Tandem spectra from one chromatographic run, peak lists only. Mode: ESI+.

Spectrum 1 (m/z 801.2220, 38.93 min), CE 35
258.126/0.027
259.042/0.016
269.138/0.010
286.005/0.093
287.087/0.065
288.096/0.025
301.127/1.000
302.160/0.688
303.169/0.358

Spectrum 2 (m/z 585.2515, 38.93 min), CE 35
394.962/0.119
423.227/1.000
424.176/0.062
435.183/0.076
453.216/0.116
487.489/0.045
504.239/0.044
523.722/0.056
541.002/0.046
549.435/0.058
555.027/0.045
566.383/0.070
567.309/0.173
575.829/0.055

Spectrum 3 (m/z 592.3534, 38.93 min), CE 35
177.046/0.026
220.987/0.012
234.897/0.017
265.100/0.021
297.184/0.034
308.963/0.012
341.157/0.054
385.128/1.000
430.315/0.014

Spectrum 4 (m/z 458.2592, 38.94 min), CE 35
163.116/0.242
220.194/0.339
221.184/1.000
289.911/0.122
296.219/0.712
297.302/0.355
321.310/0.130
343.045/0.198
385.296/0.123
397.154/0.132
400.210/0.243
414.209/0.200
440.362/0.754
441.409/0.655

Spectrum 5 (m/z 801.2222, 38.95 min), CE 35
257.983/0.025
259.142/0.012
269.246/0.011
286.061/0.099
287.064/0.067
288.144/0.039
301.090/1.000
302.135/0.736
303.124/0.377

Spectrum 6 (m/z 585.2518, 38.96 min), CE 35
318.164/0.054
395.253/0.048
405.153/0.073
409.210/0.105
423.281/1.000
424.454/0.061
464.169/0.044
471.122/0.037
497.020/0.044
522.598/0.052
541.273/0.053
566.904/0.222
567.612/0.037
575.715/0.045

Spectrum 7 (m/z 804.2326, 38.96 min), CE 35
230.119/0.015
257.038/0.011
258.090/0.025
259.113/0.022
260.113/0.013
286.137/0.080
287.054/0.085
288.073/0.044
289.066/0.032
301.154/1.000
302.117/0.868
303.025/0.590
304.153/0.262

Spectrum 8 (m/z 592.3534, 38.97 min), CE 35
176.928/0.028
190.842/0.014
209.062/0.012
221.069/0.020
265.009/0.026
297.173/0.032
309.159/0.017
341.255/0.035
385.144/1.000
430.213/0.012
574.095/0.014

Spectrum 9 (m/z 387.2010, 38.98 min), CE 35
135.119/0.060
146.952/0.041
167.085/0.317
193.035/0.041
207.195/0.065
210.954/0.051
225.175/1.000
265.262/0.050
327.334/0.081
342.652/0.048
343.340/0.077
369.284/0.398
370.294/0.038
378.308/0.094

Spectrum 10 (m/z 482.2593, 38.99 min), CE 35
205.140/0.250
266.841/0.467
276.258/0.256
276.971/0.349
284.994/0.255
295.034/0.534
296.827/0.283
333.113/0.285
352.319/0.251
428.224/0.372
429.058/0.284
438.281/0.357
464.164/1.000
465.000/0.395

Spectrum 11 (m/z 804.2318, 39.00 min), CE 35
231.034/0.011
258.091/0.022
259.047/0.035
268.115/0.012
286.016/0.095
287.120/0.087
288.119/0.062
289.165/0.021
301.084/0.982
302.092/1.000
303.104/0.691
304.104/0.275

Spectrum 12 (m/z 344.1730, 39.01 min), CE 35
141.131/0.035
147.050/0.516
165.066/0.700
179.946/0.114
199.956/0.074
239.953/0.039
256.208/0.058
273.196/0.060
298.023/0.055
309.133/0.141
320.746/0.052
325.245/0.300
326.353/0.750
327.286/1.000

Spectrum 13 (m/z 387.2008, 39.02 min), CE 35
139.050/0.120
167.212/0.111
203.002/0.140
206.905/0.112
225.084/1.000
249.041/0.097
296.336/0.114
297.115/0.142
314.385/0.788
324.096/0.089
326.389/0.518
341.286/0.111
343.256/0.313
369.243/0.950

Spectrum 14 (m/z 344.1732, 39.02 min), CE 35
146.951/0.602
149.099/0.079
165.088/1.000
211.816/0.055
283.308/0.131
298.309/0.118
308.306/0.087
308.910/0.191
313.212/0.125
314.196/0.240
316.279/0.108
326.369/0.998
327.251/0.975
334.744/0.127

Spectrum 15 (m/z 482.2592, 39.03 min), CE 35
267.149/0.160
284.988/0.087
295.293/0.070
296.112/0.063
320.352/0.092
332.922/0.141
406.248/0.081
428.083/0.112
428.956/0.182
438.309/0.194
445.817/0.239
446.701/1.000
464.117/0.316
464.826/0.246

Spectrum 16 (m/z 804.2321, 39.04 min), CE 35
230.109/0.022
258.131/0.039
259.080/0.019
286.043/0.090
287.094/0.080
288.065/0.050
289.128/0.022
301.086/0.844
302.047/1.000
303.136/0.650
304.229/0.252

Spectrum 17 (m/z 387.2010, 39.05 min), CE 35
225.082/0.762
267.191/0.156
270.108/0.108
296.977/0.149
299.172/0.108
314.391/0.504
326.266/0.806
327.187/0.270
340.372/1.000
341.301/0.221
350.788/0.095
369.171/0.591
370.285/0.096
372.396/0.115

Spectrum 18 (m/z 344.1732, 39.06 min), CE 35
146.990/0.603
165.138/0.988
181.961/0.133
263.208/0.124
280.110/0.098
291.296/0.106
298.014/0.393
309.177/0.104
317.119/0.077
324.989/0.143
325.702/1.000
326.392/0.875
327.239/0.742
330.235/0.110

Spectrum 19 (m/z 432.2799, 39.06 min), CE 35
415.291/1.000

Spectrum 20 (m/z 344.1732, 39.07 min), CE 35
120.973/0.020
137.097/0.022
138.104/0.016
144.974/0.016
155.092/0.010
162.976/0.041
164.984/0.062
166.991/0.080
182.974/0.052
184.029/0.011
292.733/0.044
327.128/0.073
328.372/0.402
328.997/1.000

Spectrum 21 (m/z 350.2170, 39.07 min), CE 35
332.128/1.000
332.981/0.024

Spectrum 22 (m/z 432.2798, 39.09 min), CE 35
415.215/1.000

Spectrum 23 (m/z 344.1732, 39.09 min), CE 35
121.089/0.012
137.093/0.010
144.976/0.013
162.866/0.042
164.973/0.027
166.218/0.018
166.990/0.078
183.127/0.018
292.299/0.011
292.953/0.033
310.781/0.015
327.221/0.043
328.246/0.170
328.869/1.000

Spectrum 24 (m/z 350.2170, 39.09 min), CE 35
332.142/1.000
333.050/0.017

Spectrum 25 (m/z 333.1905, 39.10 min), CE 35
107.086/0.037
126.845/0.061
135.094/0.234
144.952/0.104
162.842/0.090
201.170/0.042
215.246/0.035
229.113/0.044
243.147/0.098
249.144/0.074
261.144/0.302
279.152/0.583
297.094/1.000
315.179/0.993

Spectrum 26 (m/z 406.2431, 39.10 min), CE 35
157.020/0.072
262.225/0.056
310.164/0.091
327.174/0.051
343.239/0.054
344.335/0.158
346.334/0.051
349.284/1.000
354.954/0.109
359.965/0.060
361.169/0.070
369.233/0.115
387.985/0.085
396.697/0.079

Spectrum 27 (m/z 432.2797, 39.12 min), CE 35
415.212/1.000

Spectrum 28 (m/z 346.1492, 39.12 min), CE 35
120.963/0.010
144.974/0.011
162.846/0.030
167.102/0.049
292.792/0.027
327.239/0.030
328.820/1.000

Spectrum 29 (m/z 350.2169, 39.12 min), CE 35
332.119/1.000
333.058/0.027

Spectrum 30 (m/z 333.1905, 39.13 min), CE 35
126.968/0.048
135.030/0.213
144.959/0.099
162.978/0.087
165.133/0.030
193.104/0.032
219.183/0.031
233.050/0.033
243.156/0.069
249.154/0.074
261.197/0.234
279.117/0.592
297.115/0.894
315.071/1.000

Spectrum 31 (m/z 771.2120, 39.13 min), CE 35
229.079/0.027
230.022/0.011
257.074/0.022
258.103/0.032
268.058/0.026
271.148/0.028
285.343/0.013
286.195/0.075
301.089/1.000

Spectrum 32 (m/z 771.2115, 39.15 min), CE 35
229.022/0.030
230.150/0.015
257.084/0.021
258.112/0.033
268.076/0.020
271.091/0.020
286.092/0.078
301.057/1.000

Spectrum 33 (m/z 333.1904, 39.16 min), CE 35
126.994/0.041
134.978/0.188
144.956/0.091
162.978/0.107
193.086/0.027
201.103/0.035
215.018/0.031
219.059/0.029
243.165/0.074
249.113/0.070
261.078/0.235
279.102/0.505
297.082/0.734
315.125/1.000

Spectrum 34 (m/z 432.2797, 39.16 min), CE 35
415.257/0.455
416.266/1.000

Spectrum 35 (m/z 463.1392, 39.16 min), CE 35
179.029/0.015
211.049/0.156
212.915/0.040
301.059/1.000
373.147/0.033
416.705/0.011
417.350/0.040
419.404/0.015
445.215/0.028

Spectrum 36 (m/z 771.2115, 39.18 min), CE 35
229.044/0.033
230.079/0.015
257.091/0.022
258.126/0.034
268.137/0.020
271.178/0.020
286.141/0.084
301.115/1.000

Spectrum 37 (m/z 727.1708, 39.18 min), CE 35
309.209/0.023
317.092/0.736
353.316/0.014
359.213/0.031
371.113/0.012
397.016/0.013
459.215/0.026
479.048/0.926
503.267/0.016
529.206/0.019
547.208/1.000
548.273/0.067
564.893/0.068
709.022/0.022

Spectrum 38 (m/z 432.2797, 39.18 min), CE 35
415.342/0.229
416.323/1.000

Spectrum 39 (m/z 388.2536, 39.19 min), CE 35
297.181/0.015
371.150/1.000

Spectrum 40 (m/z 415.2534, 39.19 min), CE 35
132.944/1.000
175.191/0.024
177.058/0.647
219.112/0.025
221.153/0.287
235.215/0.023
239.183/0.072
265.145/0.186
283.265/0.146
309.020/0.229
327.241/0.381
353.116/0.074
371.146/0.494
397.054/0.182

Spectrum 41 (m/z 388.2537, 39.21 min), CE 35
297.139/0.017
371.117/1.000

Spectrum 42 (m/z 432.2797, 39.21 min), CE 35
415.253/0.212
416.260/1.000

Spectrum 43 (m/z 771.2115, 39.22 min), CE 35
229.029/0.032
230.113/0.024
257.067/0.021
258.054/0.056
268.101/0.020
269.077/0.012
285.007/0.010
286.041/0.104
287.160/0.020
301.122/1.000
302.104/0.480

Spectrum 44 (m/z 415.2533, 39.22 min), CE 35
133.097/1.000
175.131/0.061
177.090/0.670
195.127/0.043
221.064/0.413
223.162/0.067
239.133/0.063
265.088/0.227
283.269/0.060
309.031/0.223
327.271/0.400
353.098/0.032
371.300/0.433
397.082/0.258

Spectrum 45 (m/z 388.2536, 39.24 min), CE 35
297.198/0.018
371.118/1.000

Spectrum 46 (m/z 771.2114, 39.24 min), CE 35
229.006/0.039
230.101/0.024
257.155/0.022
258.116/0.055
259.149/0.010
268.104/0.029
269.102/0.012
271.096/0.012
285.229/0.016
286.082/0.099
287.116/0.026
301.087/1.000
302.075/0.525

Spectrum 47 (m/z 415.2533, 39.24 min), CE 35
131.051/0.039
133.041/1.000
175.100/0.052
177.077/0.679
221.029/0.300
223.164/0.034
239.153/0.060
265.107/0.181
283.351/0.077
309.056/0.206
327.211/0.475
353.197/0.052
371.167/0.427
397.191/0.161

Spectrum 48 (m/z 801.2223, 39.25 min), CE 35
258.110/0.018
268.058/0.013
286.106/0.085
301.031/1.000

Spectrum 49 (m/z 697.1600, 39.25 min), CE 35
287.064/0.979
317.082/0.020
329.253/0.032
431.161/0.014
449.091/0.135
473.280/0.013
517.211/0.060
535.120/1.000
564.979/0.020
577.036/0.010
660.138/0.012
665.356/0.011
678.629/0.039
679.271/0.029

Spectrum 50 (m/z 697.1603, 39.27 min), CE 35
287.144/0.915
317.129/0.017
329.172/0.017
431.142/0.026
449.082/0.120
517.263/0.057
535.032/1.000
565.163/0.041
661.047/0.016
678.390/0.022
679.225/0.040

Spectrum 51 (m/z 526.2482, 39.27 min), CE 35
335.286/0.115
360.112/0.086
364.195/0.142
374.367/0.138
378.415/0.188
395.457/0.102
465.954/0.210
467.361/0.189
468.335/0.508
482.464/0.113
490.303/0.255
491.371/0.109
508.371/1.000
509.451/0.136

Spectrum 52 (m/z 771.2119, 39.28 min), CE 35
229.060/0.033
230.129/0.024
256.981/0.024
258.033/0.070
268.140/0.029
269.115/0.011
271.057/0.025
272.088/0.012
285.138/0.013
286.062/0.106
287.116/0.022
301.074/1.000
302.079/0.516

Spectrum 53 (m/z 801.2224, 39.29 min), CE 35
258.135/0.017
268.131/0.011
286.039/0.099
301.114/1.000

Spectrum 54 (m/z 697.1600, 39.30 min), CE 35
287.112/0.903
317.293/0.013
329.099/0.022
413.121/0.011
431.208/0.024
449.143/0.095
517.220/0.026
535.022/1.000
565.097/0.021
661.282/0.010
678.227/0.011
679.173/0.043

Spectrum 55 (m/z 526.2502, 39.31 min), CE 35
214.752/0.133
283.154/0.136
321.142/0.307
360.047/0.097
399.064/0.127
436.244/0.193
468.432/1.000
479.226/0.097
481.467/0.462
483.232/0.349
490.178/0.119
491.153/0.093
508.202/0.775
509.103/0.480

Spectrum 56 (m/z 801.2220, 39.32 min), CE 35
258.169/0.021
268.143/0.011
286.110/0.102
301.118/1.000

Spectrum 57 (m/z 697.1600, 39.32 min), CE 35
275.097/0.247
287.114/0.552
287.973/0.315
289.078/0.291
359.403/0.161
523.478/0.414
535.639/0.190
537.301/0.880
567.251/0.191
577.449/0.214
663.360/0.211
674.504/0.291
681.293/1.000
685.629/0.217

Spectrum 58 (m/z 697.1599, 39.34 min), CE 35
287.094/0.972
288.147/0.273
317.178/0.039
329.157/0.076
432.090/0.030
449.174/0.161
450.259/0.051
521.274/0.035
534.996/1.000
536.132/0.475
565.121/0.108
566.142/0.027
679.179/0.095
680.147/0.078

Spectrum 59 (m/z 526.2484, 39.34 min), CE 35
320.221/0.303
333.035/0.201
395.737/0.178
427.929/0.173
437.516/0.270
440.310/0.180
445.042/0.335
449.855/0.179
476.461/0.330
491.419/0.309
495.204/0.212
508.063/1.000
509.282/0.660
510.785/0.224

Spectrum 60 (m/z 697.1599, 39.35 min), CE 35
267.202/0.185
287.057/0.553
288.085/0.360
477.284/0.269
535.354/0.213
536.885/1.000
548.458/0.130
567.178/0.161
577.468/0.175
633.736/0.244
654.753/0.194
669.231/0.173
671.708/0.184
681.216/0.646

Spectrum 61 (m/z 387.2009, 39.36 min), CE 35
297.268/0.013
371.116/1.000

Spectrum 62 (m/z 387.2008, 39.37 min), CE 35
297.194/0.014
371.141/1.000

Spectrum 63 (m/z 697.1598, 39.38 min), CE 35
287.167/0.585
288.122/0.495
289.239/0.482
449.023/0.124
467.720/0.226
523.129/0.243
535.295/0.152
536.191/0.367
537.162/1.000
567.442/0.311
611.501/0.199
655.440/0.193
680.888/0.316
681.508/0.257

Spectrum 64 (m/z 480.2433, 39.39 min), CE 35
255.211/0.617
311.207/0.406
317.237/1.000
318.190/0.578
340.944/0.508
349.150/0.339
359.403/0.421
363.294/0.290
398.757/0.895
417.210/0.669
423.182/0.469
435.744/0.359
462.160/0.907
471.913/0.378

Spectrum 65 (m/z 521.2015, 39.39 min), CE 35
231.150/0.689
245.202/0.175
273.091/0.107
341.298/0.308
345.195/0.168
359.329/0.726
391.067/0.074
393.289/1.000
399.116/0.081
468.056/0.143
485.860/0.068
491.166/0.071
503.090/0.512
504.088/0.263

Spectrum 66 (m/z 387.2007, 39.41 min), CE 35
136.904/0.240
143.131/0.123
167.031/0.256
193.014/0.160
205.088/0.117
207.121/0.453
225.192/0.359
264.202/0.123
267.113/0.216
315.679/0.272
327.381/0.160
343.282/0.505
350.942/0.119
369.188/1.000

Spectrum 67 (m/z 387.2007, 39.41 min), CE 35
208.257/0.011
226.041/0.024
267.966/0.013
297.033/0.017
341.384/0.070
342.298/0.023
344.256/0.012
358.213/0.017
360.290/0.017
364.069/0.015
370.064/0.078
371.233/1.000

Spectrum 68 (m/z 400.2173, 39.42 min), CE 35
220.014/0.259
235.026/0.771
238.270/0.432
323.809/0.798
333.710/0.228
338.320/0.400
341.354/0.171
343.052/0.177
353.397/0.259
372.068/0.193
381.289/0.627
381.948/0.306
383.218/1.000
391.169/0.688

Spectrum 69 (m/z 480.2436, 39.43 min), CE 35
282.328/0.318
288.022/0.227
306.232/0.269
317.102/0.337
323.322/0.227
398.361/0.528
423.122/0.339
426.360/0.250
434.486/0.232
436.522/0.354
449.967/0.340
462.402/1.000
463.327/0.380
466.152/0.277

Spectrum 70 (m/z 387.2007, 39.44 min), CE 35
161.044/0.168
166.963/0.108
206.915/0.812
211.051/0.137
224.954/0.663
315.312/0.200
326.764/0.215
327.401/0.163
329.237/0.130
340.383/0.574
341.220/0.406
343.209/0.144
357.827/0.217
369.012/1.000

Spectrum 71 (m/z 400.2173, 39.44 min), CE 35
151.076/0.417
262.307/0.296
263.118/0.199
288.210/0.222
314.208/0.190
319.167/0.566
324.156/0.501
340.343/0.785
351.052/0.318
373.147/0.226
382.312/1.000
383.250/0.199
385.058/0.273
390.448/0.237

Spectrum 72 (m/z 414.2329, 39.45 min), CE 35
188.836/0.055
235.183/1.000
250.998/0.037
253.264/0.077
271.012/0.053
280.214/0.045
339.894/0.045
343.238/0.047
368.318/0.063
371.225/0.213
394.442/0.094
396.458/0.208
397.355/0.083
399.447/0.038

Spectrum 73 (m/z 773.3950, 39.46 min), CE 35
271.025/0.235
286.122/0.307
301.138/1.000
302.213/0.418
303.160/0.298
394.875/0.196
509.267/0.166
597.484/0.329
611.430/0.167
641.180/0.345
683.374/0.288
729.280/0.228
737.109/0.230
755.171/0.984

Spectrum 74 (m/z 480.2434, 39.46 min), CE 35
169.188/0.205
283.068/0.192
318.151/0.703
319.323/0.448
331.215/0.206
337.266/0.366
356.174/0.281
407.293/0.255
417.303/0.242
422.482/0.207
425.262/0.345
435.963/0.301
462.204/1.000
463.253/0.267

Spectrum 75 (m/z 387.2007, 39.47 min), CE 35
136.885/0.074
155.168/0.133
164.867/0.192
207.080/0.898
224.899/0.708
253.046/0.067
273.260/0.132
287.303/0.163
337.072/0.079
341.193/0.110
343.213/0.190
343.940/0.078
359.096/0.393
369.293/1.000

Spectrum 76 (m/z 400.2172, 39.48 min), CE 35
213.067/0.615
220.090/0.705
235.176/0.574
259.115/0.438
259.775/0.686
260.756/0.396
276.958/0.379
309.702/0.741
339.950/0.877
354.141/0.354
356.113/0.421
371.424/1.000
384.919/0.486
391.434/0.411

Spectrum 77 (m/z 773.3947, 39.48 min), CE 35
286.123/0.148
301.057/0.488
302.076/0.627
303.019/0.299
369.043/0.082
525.169/0.085
593.098/0.078
597.389/0.104
605.222/0.099
641.214/0.319
719.385/0.078
729.396/0.087
755.263/1.000
764.679/0.132

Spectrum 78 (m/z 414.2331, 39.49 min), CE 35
193.044/0.094
216.055/0.154
227.202/0.236
235.056/1.000
274.233/0.105
277.115/0.184
301.132/0.103
371.191/0.476
385.100/0.263
387.260/0.305
395.252/0.333
396.277/0.317
397.254/0.152
400.320/0.162

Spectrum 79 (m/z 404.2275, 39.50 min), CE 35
156.171/0.154
209.132/0.153
211.123/0.247
236.180/0.145
246.914/0.207
301.279/0.268
323.183/1.000
338.404/0.521
342.402/0.185
347.327/0.143
351.126/0.141
360.294/0.183
386.068/0.854
387.037/0.158

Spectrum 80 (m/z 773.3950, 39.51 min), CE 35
271.060/0.107
301.071/0.643
302.106/0.510
303.277/0.435
395.192/0.105
479.109/0.144
509.415/0.235
597.278/0.180
611.220/0.226
641.131/0.262
735.464/0.119
737.172/0.202
755.207/1.000
764.490/0.107

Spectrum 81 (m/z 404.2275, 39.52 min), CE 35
211.154/0.275
257.171/0.199
301.227/0.324
314.170/0.171
323.288/0.809
338.203/1.000
339.313/0.389
360.360/0.210
368.183/0.158
369.161/0.297
381.299/0.156
385.476/0.189
386.458/0.662
389.370/0.182

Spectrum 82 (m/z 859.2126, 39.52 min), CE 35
302.150/0.034
317.066/0.513
449.125/0.057
479.185/0.270
521.037/0.046
565.033/0.776
611.091/0.048
641.076/0.047
653.211/0.016
697.033/0.968
726.571/0.067
727.190/1.000
805.455/0.037
841.060/0.025

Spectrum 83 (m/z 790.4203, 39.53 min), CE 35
303.030/0.213
566.381/0.184
609.440/0.177
612.077/0.239
666.107/0.342
681.329/0.218
700.307/0.348
724.228/0.620
728.674/0.306
745.196/0.255
746.443/0.401
754.128/0.602
772.265/1.000
773.391/0.585

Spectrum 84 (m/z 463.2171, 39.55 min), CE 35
261.328/0.021
283.173/0.039
285.078/0.023
287.134/0.030
301.120/1.000
377.330/0.023
383.467/0.018
403.151/0.021
407.209/0.030
419.318/0.418
427.402/0.051
428.348/0.030
445.249/0.135
454.222/0.022

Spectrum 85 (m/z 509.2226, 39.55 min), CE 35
207.180/0.094
301.300/0.108
330.363/0.115
347.215/1.000
375.033/0.157
403.023/0.108
433.148/0.124
447.149/0.171
449.277/0.116
451.050/0.241
455.254/0.124
473.243/0.107
491.186/0.896
495.271/0.109

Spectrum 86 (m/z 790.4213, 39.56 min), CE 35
387.087/0.254
441.221/0.274
495.383/0.111
542.320/0.127
606.046/0.138
619.243/0.157
624.407/0.148
628.016/0.460
657.530/0.283
667.929/0.420
710.124/0.110
728.360/0.307
746.406/0.919
772.462/1.000

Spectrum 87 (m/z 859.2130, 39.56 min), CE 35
317.151/0.578
359.337/0.019
449.111/0.028
479.158/0.284
521.050/0.031
547.283/0.028
565.038/0.809
611.052/0.055
696.566/0.073
697.188/1.000
727.082/0.978
773.151/0.023
805.466/0.065
841.249/0.027

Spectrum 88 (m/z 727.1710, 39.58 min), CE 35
301.931/0.017
317.073/1.000
359.042/0.056
383.204/0.023
461.129/0.037
479.062/0.930
547.232/0.141
564.464/0.039
565.073/0.276
595.164/0.014
655.131/0.033
691.119/0.020
708.031/0.023
709.272/0.033

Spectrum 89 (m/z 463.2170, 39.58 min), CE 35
207.052/0.025
283.306/0.024
296.231/0.022
301.136/1.000
323.225/0.037
331.222/0.037
361.031/0.020
375.378/0.039
377.187/0.019
417.275/0.027
419.316/0.322
421.337/0.019
445.174/0.244
446.350/0.021

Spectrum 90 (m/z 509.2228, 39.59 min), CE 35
260.975/0.091
279.113/0.133
319.158/0.116
331.054/0.120
347.316/0.806
385.092/0.087
389.278/0.089
447.170/0.123
448.768/0.191
449.526/0.179
451.223/0.344
465.401/0.255
473.265/0.243
491.230/1.000

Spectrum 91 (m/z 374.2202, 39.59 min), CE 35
105.053/0.237
194.096/0.354
240.287/0.193
253.880/0.159
262.085/0.179
272.098/0.309
288.054/0.193
314.783/0.193
327.271/0.385
341.101/0.294
342.034/1.000
343.315/0.179
344.292/0.178
347.180/0.891

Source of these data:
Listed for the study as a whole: Petroselinum crispum, blank sample
Mass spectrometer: LTQ-FT (Thermo Fisher Scientific)
Sample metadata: cultivar: Paramount; tissue: shoot; organism: Petroselinum crispum; treatment: greenhouse grown, 15N labeled
Title: LC-MS analysis of parsley
Repository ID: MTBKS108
